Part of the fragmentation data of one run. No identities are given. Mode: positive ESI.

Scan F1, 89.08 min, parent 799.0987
mz,intensity
739.6364,999
781.8173,706
780.8130,602
740.6990,359
755.7734,282
711.6512,208
738.6715,185
184.0300,178
741.6152,155
755.0359,126
714.5403,125
756.6880,113
763.8037,108
657.7834,104
604.9220,100
553.4951,94
725.6199,91
669.5559,90
753.9604,83
411.1036,78
367.3022,75
323.1821,73

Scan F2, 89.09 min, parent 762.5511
mz,intensity
184.0721,999
100.1116,513
495.2629,138
551.3241,62
124.9991,56
185.0756,33
439.1995,27
186.0759,17
607.3876,10

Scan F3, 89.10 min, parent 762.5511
mz,intensity
663.4640,999
184.0088,370
607.4550,100
744.8500,95
745.7950,56
577.6062,50
704.7454,36
702.4427,36
743.9484,34
184.8779,29
664.3712,22
727.5995,19
703.7325,16
718.9099,16
726.6135,16
606.7902,15
674.6494,15
699.7701,15
507.1640,15
281.1168,15
430.1942,12
506.0930,11

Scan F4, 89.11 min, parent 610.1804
mz,intensity
355.0677,999
285.0080,298
221.0829,258
299.0598,182
281.0496,134
239.0932,134
149.0439,133
283.2614,112
400.9824,101
415.0343,87
418.9934,67
344.9750,39
266.9969,33
167.0547,28
100.1114,25
225.0406,20
489.0526,16
147.0643,15
255.2305,15
311.2932,14
373.0769,13
268.9762,13

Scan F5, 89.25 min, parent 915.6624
mz,intensity
469.3116,999
898.0100,77
897.0603,67
855.6771,58
857.0044,42
470.3148,23
879.9171,21
741.7346,17
455.3843,16
830.4786,14
857.9677,13
898.9332,13
839.6232,12
870.6078,12
483.3927,12
827.6360,12
871.6793,11
587.5081,11
519.3943,10

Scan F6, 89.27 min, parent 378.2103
mz,intensity
360.2454,999
361.2480,535
359.2201,276
320.2624,193
343.2118,170
333.1783,166
248.1487,165
99.1055,139
97.0907,138
319.1352,102
289.1895,101
342.2976,98
141.0836,97
123.0119,91
291.1739,90
111.0852,89
332.2997,85
101.1026,80
279.1748,78
315.1523,75
321.3032,70
301.2281,67

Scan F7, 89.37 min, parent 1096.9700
mz,intensity
1079.0494,999
902.9730,877
1080.0875,223
1036.9657,184
902.2755,180
1011.9131,101
1035.2667,76
1008.7267,76
1039.2214,69
1051.1036,59
892.7587,58
939.1340,56
795.8652,54
618.6118,49
1062.0830,47
1065.2467,44
517.8651,43
1019.2946,43
878.3130,43
1021.7899,42
916.7943,39
904.4695,38

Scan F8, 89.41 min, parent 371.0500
mz,intensity
328.9805,999
259.1286,950
355.0553,713
353.1720,490
241.1154,271
128.9850,270
147.0253,221
194.9829,205
311.0893,186
352.2906,130
255.1813,103
268.2041,98
354.1777,93
295.1138,87
283.1465,72
297.2210,64
313.2008,64
325.3133,56
209.1158,52
223.0758,51
310.3255,47
335.2913,46

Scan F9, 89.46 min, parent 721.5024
mz,intensity
184.0723,999
185.0757,129
181.0813,51
100.1118,41
616.7041,33
473.5673,31
615.9538,31
194.0225,30
350.3561,28
265.8788,28
215.0038,27
252.0718,27
260.2351,25

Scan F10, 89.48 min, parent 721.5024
mz,intensity
661.5911,999
703.7678,844
703.1010,686
184.0375,431
623.6448,312
591.4648,312
633.4303,296
647.4365,279
704.6425,244
575.5481,235
533.4023,212
636.6768,210
573.4539,203
383.1483,200
578.5829,194
353.2131,171
663.4265,168
677.7544,167
605.5116,161
485.3869,140
687.4739,132
475.4586,129

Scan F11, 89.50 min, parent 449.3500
mz,intensity
449.3559,999
150.0257,194
149.0222,164
109.1008,162
123.1159,142
121.1001,104
95.0850,92
361.3083,90
137.1315,78
100.1123,74
431.3047,73
431.3975,71
123.0411,68
137.0961,67
151.1105,66
181.0802,66
98.0427,63
226.8788,60
201.0856,59
190.8271,54
158.1994,52
97.0989,51

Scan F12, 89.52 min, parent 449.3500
mz,intensity
290.1804,999
291.1334,951
431.3756,892
141.0660,728
142.0867,667
289.0977,326
389.3199,311
309.2032,288
308.1599,251
85.0890,242
433.1456,167
432.3034,145
361.3637,122
143.1463,109
391.2918,109
349.2207,94
307.2768,91
149.0768,77
403.3806,73
413.4410,66
375.3322,54
430.2052,49

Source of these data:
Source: Mus musculus
MS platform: LTQ Orbitrap Velos
Sample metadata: method: lipidomics LC-MS/MS positive mode, LTQ Orbitrap Velos; time: 4 days; material: lung
Title: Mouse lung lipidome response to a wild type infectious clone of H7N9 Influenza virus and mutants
